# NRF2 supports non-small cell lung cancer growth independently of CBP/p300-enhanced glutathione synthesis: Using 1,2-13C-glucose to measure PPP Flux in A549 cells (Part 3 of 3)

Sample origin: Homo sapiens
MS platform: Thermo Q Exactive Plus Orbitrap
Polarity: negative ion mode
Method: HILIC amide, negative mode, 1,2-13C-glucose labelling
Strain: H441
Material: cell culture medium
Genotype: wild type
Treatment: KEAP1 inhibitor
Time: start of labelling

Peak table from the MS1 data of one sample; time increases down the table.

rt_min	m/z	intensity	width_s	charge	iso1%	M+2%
5.51	117.927	7.2e5	2	-	-	-
5.51	169.877	1.5e5	2	-	-	-
5.51	327.086	1.5e5	39	-	-	-
5.51	220.970	1.4e5	62	-	-	-
5.51	388.812	9.8e4	3	-	-	-
5.52	125.899	2.9e5	3	-	-	-
5.52	155.007	8.5e4	3	-	-	-
5.54	117.927	6.8e5	1	-	-	-
5.55	217.011	1.3e5	11	-	-	-
5.56	65.013	1.1e6	2	1	6	-
5.57	123.901	7.7e5	4	-	-	-
5.58	154.938	8.3e4	6	-	-	-
5.58	248.846	7.2e4	7	-	-	-
5.58	311.169	1.5e5	71	-	-	-
5.58	154.993	1.1e5	36	-	-	-
5.59	116.933	4.9e5	15	-	-	-
5.59	169.876	1.8e5	5	-	-	-
5.59	425.123	2.7e5	67	-	-	-
5.59	237.950	1.9e5	70	-	-	-
5.60	120.021	1.5e5	9	-	-	-
5.60	383.568	1.3e5	6	-	-	-
5.60	511.759	7.8e4	19	-	-	-
5.61	62.003	2.7e5	6	-	-	-
5.62	155.007	8.1e4	2	-	-	-
5.63	125.899	2.9e5	5	-	-	-
5.64	123.901	7.6e5	2	-	-	-
5.64	217.011	1.2e5	2	-	-	-
5.64	141.021	7.0e4	4	-	-	-
5.64	96.968	1.9e6	7	-	-	-
5.64	60.019	2.2e5	3	-	-	-
5.64	133.013	1.7e5	58	-	-	-
5.64	60.031	1.6e5	6	-	-	-
5.64	155.063	8.3e4	6	-	-	-
5.65	61.019	1.6e5	2	-	-	-
5.66	169.876	1.5e5	6	-	-	-
5.66	76.969	1.1e5	27	-	-	-
5.66	224.877	8.4e4	23	-	-	-
5.66	155.007	8.9e4	2	-	-	-
5.67	125.899	2.7e5	3	-	-	-
5.68	117.927	6.7e5	10	-	-	-
5.69	217.011	1.1e5	5	-	-	-
5.69	161.045	9.6e4	5	-	-	-
5.71	155.063	7.5e4	5	-	-	-
5.71	169.876	1.5e5	2	-	-	-
5.71	399.126	8.2e4	13	-	-	-
5.72	328.070	1.4e5	35	-	-	-
5.72	62.984	1.2e5	46	-	-	-
5.72	94.979	1.0e6	1	-	-	-
5.72	155.007	8.5e4	4	-	-	-
5.73	297.171	7.8e4	2	-	-	-
5.74	169.876	1.7e5	2	-	-	-
5.75	125.899	3.5e5	4	-	-	-
5.76	116.933	5.1e5	4	-	-	-
5.76	123.901	7.7e5	9	-	-	-
5.77	96.968	1.7e6	2	-	-	-
5.77	169.877	1.4e5	5	-	-	-
5.78	125.899	2.7e5	2	-	-	-
5.78	217.011	1.2e5	8	-	-	-
5.78	155.064	7.6e4	3	-	-	-
5.79	137.026	7.1e4	9	-	-	-
5.81	65.013	1.1e6	1	-	-	-
5.81	129.055	3.4e5	146	-	-	-
5.82	123.901	7.7e5	1	-	-	-
5.82	62.003	2.2e5	5	-	-	-
5.82	155.063	8.3e4	5	-	-	-
5.83	61.989	1.7e5	7	-	-	-
5.83	155.007	8.3e4	5	-	-	-
5.84	123.901	8.2e5	1	-	-	-
5.84	116.933	4.0e5	4	-	-	-
5.84	127.896	1.5e5	103	-	-	-
5.85	96.968	1.8e6	5	-	-	-
5.85	125.899	3.3e5	12	-	-	-
5.85	173.045	9.1e4	39	-	-	-
5.85	155.007	8.1e4	6	-	-	-
5.86	65.013	9.0e5	4	-	-	-
5.86	369.097	1.4e5	44	-	-	-
5.87	60.019	2.3e5	2	-	-	-
5.87	123.901	8.9e5	7	-	-	-
5.87	60.001	1.6e5	7	-	-	-
5.88	469.161	1.1e5	26	-	-	-
5.89	267.054	8.6e4	21	-	-	-
5.89	496.160	7.3e4	19	-	-	-
5.90	96.968	1.7e6	2	-	-	-
5.90	224.989	3.1e5	11	-	-	-
5.90	327.003	8.0e4	11	-	-	-
5.91	186.076	1.1e5	13	-	-	-
5.91	169.876	1.6e5	21	-	-	-
5.95	96.968	1.7e6	2	-	-	-
5.96	116.933	3.9e5	5	-	-	-
5.98	116.933	3.9e5	1	-	-	-
5.98	96.968	1.7e6	2	-	-	-
5.98	217.011	1.2e5	4	-	-	-
5.99	123.901	8.5e5	2	-	-	-
5.99	155.007	7.4e4	6	-	-	-
6.00	125.899	2.6e5	2	-	-	-
6.00	60.019	2.0e5	2	-	-	-
6.00	155.063	7.8e4	7	-	-	-
6.01	123.901	7.4e5	3	-	-	-
6.01	60.031	1.5e5	8	-	-	-
6.01	217.011	1.4e5	8	-	-	-
6.02	117.927	5.2e5	5	-	-	-
6.02	60.019	2.4e5	7	-	-	-
6.02	155.007	8.2e4	5	-	-	-
6.02	96.968	1.7e6	3	-	-	-
6.03	125.899	2.5e5	2	-	-	-
6.03	143.915	7.4e4	6	-	-	-
6.04	116.933	4.4e5	4	-	-	-
6.04	173.103	1.5e5	22	-	-	-
6.04	60.001	1.7e5	3	-	-	-
6.04	154.938	8.7e4	4	-	-	-
6.05	146.907	1.0e5	7	-	-	-
6.05	125.899	2.3e5	2	-	-	-
6.06	123.901	7.2e5	1	-	-	-
6.06	216.992	8.6e4	64	-	-	-
6.07	96.968	1.7e6	2	-	-	-
6.07	374.992	3.3e5	92	-	-	-
6.07	383.066	1.4e5	3	-	-	-
6.07	377.396	1.4e5	6	-	-	-
6.07	95.951	3.5e5	36	-	-	-
6.08	123.901	6.6e5	3	-	-	-
6.08	216.994	7.0e4	31	-	-	-
6.09	136.990	4.1e5	44	-	-	-
6.09	94.979	9.6e5	2	-	-	-
6.09	116.933	4.5e5	8	-	-	-
6.09	125.899	2.9e5	2	-	-	-
6.09	112.954	3.3e5	39	-	-	-
6.09	155.063	7.8e4	5	-	-	-
6.11	117.927	7.7e5	6	-	-	-
6.11	155.007	8.1e4	3	-	-	-
6.12	125.899	2.4e5	1	-	-	-
6.12	314.980	7.8e4	8	-	-	-
6.12	135.944	5.0e5	9	-	-	-
6.12	377.062	2.1e5	33	-	-	-
6.13	123.901	6.7e5	6	-	-	-
6.13	248.987	7.2e4	13	-	-	-
6.13	65.013	9.6e5	40	1	4	-
6.13	117.927	7.6e5	3	-	-	-
6.14	511.091	7.2e4	12	-	-	-
6.15	383.317	1.4e5	3	-	-	-
6.15	127.075	7.6e4	2	-	-	-
6.15	155.063	7.6e4	3	-	-	-
6.16	125.899	2.5e5	3	-	-	-
6.17	61.971	2.6e5	2	-	-	-
6.18	383.567	7.1e4	2	-	-	-
6.19	125.899	2.1e5	3	-	-	-
6.19	365.556	1.0e5	6	-	-	-
6.20	217.011	1.4e5	4	-	-	-
6.20	155.007	8.0e4	4	-	-	-
6.20	137.026	7.3e4	7	-	-	-
6.20	155.063	8.6e4	4	-	-	-
6.21	135.944	5.4e5	4	-	-	-
6.21	164.011	2.0e5	55	-	-	-
6.22	155.007	9.1e4	4	-	-	-
6.23	155.007	8.4e4	2	-	-	-
6.23	377.731	7.0e4	14	-	-	-
6.25	388.562	7.9e4	1	-	-	-
6.26	94.979	9.6e5	1	-	-	-
6.27	125.899	2.3e5	4	-	-	-
6.27	117.927	7.6e5	8	-	-	-
6.27	155.063	8.3e4	3	-	-	-
6.28	388.812	7.4e4	3	-	-	-
6.29	125.899	2.6e5	2	-	-	-
6.29	135.944	5.4e5	8	-	-	-
6.30	142.015	9.8e4	8	-	-	-
6.31	217.106	7.1e4	9	-	-	-
6.32	125.899	2.0e5	1	-	-	-
6.32	155.063	8.5e4	7	-	-	-
6.33	243.033	1.2e5	6	-	-	-
6.33	217.011	1.2e5	7	-	-	-
6.33	94.979	9.7e5	1	-	-	-
6.33	125.899	2.1e5	2	-	-	-
6.33	282.545	8.1e4	3	-	-	-
6.34	155.007	7.7e4	6	-	-	-
6.35	96.968	1.5e6	2	-	-	-
6.36	117.927	7.6e5	3	-	-	-
6.36	118.926	2.5e5	35	-	-	-
6.37	383.317	1.2e5	2	-	-	-
6.37	125.899	2.0e5	2	-	-	-
6.37	218.999	9.0e4	10	-	-	-
6.37	364.889	7.2e4	11	-	-	-
6.39	155.007	8.7e4	3	-	-	-
6.40	456.995	1.2e5	45	-	-	-
6.40	365.054	2.2e5	31	-	-	-
6.40	125.899	2.0e5	2	-	-	-
6.40	155.007	8.5e4	1	-	-	-
6.41	123.901	6.4e5	10	-	-	-
6.42	217.011	1.2e5	5	-	-	-
6.42	96.968	1.5e6	3	-	-	-
6.42	135.944	5.6e5	2	-	-	-
6.42	125.898	2.2e5	4	-	-	-
6.43	94.979	9.3e5	1	-	-	-
6.43	125.899	2.2e5	6	-	-	-
6.43	155.063	8.6e4	4	-	-	-
6.44	117.927	7.9e5	5	-	-	-
6.44	155.008	8.4e4	3	-	-	-
6.46	163.051	9.3e4	20	-	-	-
6.47	96.968	1.5e6	2	-	-	-
6.47	384.389	7.2e4	4	-	-	-
6.49	123.901	5.7e5	12	-	-	-
6.50	137.026	7.5e4	4	-	-	-
6.51	76.969	1.1e5	38	-	-	-
6.52	217.011	1.2e5	2	-	-	-
6.52	155.007	8.3e4	5	-	-	-
6.53	154.940	8.7e4	2	-	-	-
6.53	377.731	7.0e4	4	-	-	-
6.55	125.899	2.4e5	5	-	-	-
6.55	76.969	1.0e5	2	-	-	-
6.56	116.933	3.8e5	1	-	-	-
6.56	155.063	9.1e4	7	-	-	-
6.57	155.007	9.8e4	7	-	-	-
6.57	120.021	8.6e4	6	-	-	-
6.57	116.933	3.8e5	6	-	-	-
6.58	76.969	9.9e4	6	-	-	-
6.59	154.938	8.6e4	4	-	-	-
6.60	94.979	1.0e6	2	-	-	-
6.60	217.011	1.1e5	3	-	-	-
6.60	155.007	7.8e4	5	-	-	-
6.62	136.990	4.5e5	23	-	-	-
6.62	217.011	1.2e5	2	-	-	-
6.62	94.979	1.1e6	3	-	-	-
6.62	60.019	2.1e5	2	-	-	-
6.62	155.063	8.5e4	4	-	-	-
6.62	60.031	1.4e5	4	-	-	-
6.65	135.944	5.5e5	10	-	-	-
6.65	136.990	4.2e5	4	-	-	-
6.65	125.899	2.1e5	4	-	-	-
6.66	154.946	1.0e6	46	-	-	-
6.67	116.933	3.6e5	1	-	-	-
6.69	135.944	5.5e5	3	-	-	-
6.69	76.969	9.2e4	2	-	-	-
6.69	94.979	1.1e6	1	-	-	-
6.69	65.013	6.5e5	29	-	-	-
6.69	155.007	8.8e4	4	-	-	-
6.70	120.019	9.2e4	4	-	-	-
6.70	125.899	2.0e5	8	-	-	-
6.70	76.969	1.2e5	2	-	-	-
6.71	155.007	9.4e4	8	-	-	-
6.72	117.927	8.7e5	7	-	-	-
6.73	123.901	5.2e5	7	-	-	-
6.73	137.026	7.5e4	6	-	-	-
6.73	217.011	1.2e5	6	-	-	-
6.74	383.317	7.0e4	2	-	-	-
6.74	60.001	1.4e5	3	-	-	-
6.75	116.933	3.7e5	6	-	-	-
6.76	135.944	5.7e5	2	-	-	-
6.76	120.021	7.7e4	3	-	-	-
6.77	117.927	8.4e5	2	-	-	-
6.77	136.990	4.1e5	6	-	-	-
6.77	137.026	7.6e4	2	-	-	-
6.79	94.979	1.1e6	7	1	6	-
6.79	217.011	1.2e5	3	-	-	-
6.79	154.940	7.1e4	2	-	-	-
6.81	155.063	9.3e4	6	-	-	-
6.85	125.899	2.1e5	7	-	-	-
6.85	94.979	1.1e6	2	-	-	-
6.85	135.944	5.9e5	6	-	-	-
6.86	117.927	8.8e5	6	-	-	-
6.86	76.969	9.7e4	4	-	-	-
6.86	217.011	1.0e5	2	-	-	-
6.87	116.933	3.4e5	5	-	-	-
6.88	383.066	9.4e4	4	-	-	-
6.88	217.011	1.2e5	3	-	-	-
6.88	155.007	1.0e5	12	-	-	-
6.89	135.944	6.1e5	3	-	-	-
6.91	94.979	1.2e6	5	1	5	-
6.91	125.899	2.0e5	3	-	-	-
6.92	117.927	8.5e5	2	-	-	-
6.92	154.940	7.5e4	2	-	-	-
6.93	136.990	4.3e5	12	-	-	-
6.93	155.063	9.9e4	7	-	-	-
6.94	135.944	6.4e5	2	-	-	-
6.94	155.007	9.1e4	5	-	-	-
6.95	94.979	1.1e6	2	-	-	-
6.96	117.927	8.8e5	2	-	-	-
6.96	120.019	9.5e4	3	-	-	-
6.96	154.938	9.5e4	4	-	-	-
6.97	117.927	8.5e5	1	-	-	-
6.98	116.933	3.7e5	5	-	-	-
6.99	76.969	1.1e5	7	-	-	-
6.99	125.899	1.8e5	4	-	-	-
7.00	135.944	6.2e5	1	-	-	-
7.01	155.064	9.3e4	3	-	-	-
7.01	125.899	1.7e5	1	-	-	-
7.02	134.046	4.0e5	38	-	-	-
7.02	154.939	9.4e4	4	-	-	-
7.03	156.000	8.2e5	177	-	-	-
7.03	135.944	6.9e5	3	1	5	-
7.03	94.979	1.2e6	3	-	-	-
7.03	116.933	3.4e5	4	-	-	-
7.04	125.899	1.9e5	2	-	-	-
7.04	393.905	7.0e4	9	-	-	-
7.07	125.899	1.7e5	3	-	-	-
7.08	99.924	1.1e5	18	-	-	-
7.08	155.063	9.2e4	6	-	-	-
7.09	155.007	1.1e5	8	-	-	-
7.10	155.007	9.1e4	4	-	-	-
7.10	217.011	1.1e5	8	-	-	-
7.11	135.944	7.4e5	4	-	-	-
7.11	136.990	4.8e5	28	-	-	-
7.11	125.899	1.7e5	2	-	-	-
7.11	68.013	1.2e5	2	-	-	-
7.11	154.938	9.2e4	4	-	-	-
7.12	116.886	7.4e4	4	-	-	-
7.13	154.994	1.2e5	93	-	-	-
7.13	383.066	7.8e4	2	-	-	-
7.13	175.060	7.0e4	49	-	-	-
7.14	94.979	1.2e6	6	-	-	-
7.14	125.899	1.9e5	3	-	-	-
7.14	135.944	6.3e5	4	1	7	-
7.14	383.317	8.0e4	3	-	-	-
7.14	137.026	7.5e4	6	-	-	-
7.15	121.029	3.2e5	1	-	-	-
7.17	116.933	3.6e5	10	-	-	-
7.19	117.927	1.0e6	15	-	-	-
7.19	134.046	3.4e5	7	-	-	-
7.19	125.899	2.2e5	3	-	-	-
7.19	155.063	9.9e4	7	-	-	-
7.21	155.007	9.1e4	8	-	-	-
7.22	377.397	1.2e5	1	-	-	-
7.22	76.969	9.8e4	5	-	-	-
7.22	94.979	1.1e6	2	-	-	-
7.22	116.933	3.6e5	2	-	-	-
7.22	154.938	1.0e5	4	-	-	-
7.24	135.944	7.0e5	2	-	-	-
7.25	94.979	1.2e6	2	-	-	-
7.26	217.011	1.4e5	12	-	-	-
7.27	60.019	2.0e5	3	-	-	-
7.28	125.899	1.9e5	6	-	-	-
7.28	135.944	7.2e5	1	-	-	-
7.28	76.969	1.2e5	10	-	-	-
7.28	154.994	1.2e5	8	-	-	-
7.30	94.979	1.2e6	4	1	5	-
7.30	117.927	1.0e6	7	-	-	-
7.30	383.066	7.3e4	10	-	-	-
7.30	135.944	6.6e5	2	-	-	-
7.30	125.899	1.8e5	3	-	-	-
7.30	155.007	1.0e5	14	-	-	-
7.31	155.063	9.9e4	7	-	-	-
7.33	123.901	5.2e5	34	-	-	-
7.34	154.938	1.1e5	4	-	-	-
7.35	155.007	1.0e5	7	-	-	-
7.35	94.979	1.2e6	1	-	-	-
7.35	125.899	2.1e5	3	-	-	-
7.36	137.026	9.0e4	12	-	-	-
7.36	116.933	4.0e5	5	-	-	-
7.37	117.927	9.8e5	2	-	-	-
7.37	135.944	6.4e5	1	-	-	-
7.38	125.899	1.6e5	3	-	-	-
7.39	116.933	3.4e5	1	-	-	-
7.40	76.969	1.1e5	2	-	-	-
7.41	94.979	1.3e6	6	-	-	-
7.41	117.927	1.0e6	4	-	-	-
7.41	116.933	3.7e5	2	-	-	-
7.41	125.899	1.8e5	5	-	-	-
7.42	76.968	1.1e5	1	-	-	-
7.42	116.968	7.3e4	7	-	-	-
7.43	155.063	9.9e4	7	-	-	-
7.43	137.026	7.3e4	3	-	-	-
7.45	155.007	1.0e5	4	-	-	-
7.46	137.026	7.2e4	2	-	-	-
7.46	154.938	9.9e4	4	-	-	-
7.48	217.011	1.2e5	15	-	-	-
7.48	117.927	1.1e6	6	-	-	-
7.48	135.944	7.5e5	9	-	-	-
7.48	125.899	2.0e5	5	-	-	-
7.49	76.969	1.1e5	4	-	-	-
7.51	99.924	1.1e5	26	-	-	-
7.52	125.899	2.0e5	2	-	-	-
7.53	155.008	9.1e4	1	-	-	-
7.53	154.940	8.5e4	3	-	-	-
7.54	155.063	1.0e5	6	-	-	-
7.54	116.968	7.7e4	7	-	-	-
7.54	135.944	6.9e5	2	-	-	-
7.54	116.933	4.2e5	4	-	-	-
7.54	155.007	1.1e5	6	-	-	-
7.55	137.026	9.8e4	9	-	-	-
7.55	68.013	9.1e4	2	-	-	-
7.56	125.899	2.1e5	2	-	-	-
7.56	94.979	1.2e6	2	-	-	-
7.57	123.901	5.3e5	14	-	-	-
7.58	116.933	4.0e5	2	-	-	-
7.59	125.899	1.8e5	2	-	-	-
7.60	117.927	1.1e6	12	-	-	-
7.61	99.924	1.1e5	4	-	-	-
7.61	116.968	7.4e4	7	-	-	-
7.61	155.063	9.5e4	5	-	-	-
7.62	116.933	4.4e5	3	-	-	-
7.62	377.396	8.5e4	3	-	-	-
7.63	76.969	1.2e5	6	-	-	-
7.63	94.979	1.2e6	4	-	-	-
7.65	116.933	3.9e5	1	-	-	-
7.66	135.944	6.3e5	1	-	-	-
7.67	155.007	1.1e5	10	-	-	-
7.67	116.933	4.3e5	1	-	-	-
7.67	125.899	2.0e5	7	-	-	-
7.68	137.026	8.6e4	6	-	-	-
7.69	217.011	1.1e5	6	-	-	-
7.69	154.938	1.0e5	5	-	-	-
7.70	135.944	7.0e5	6	-	-	-
7.70	377.062	1.5e5	1	3	53	-
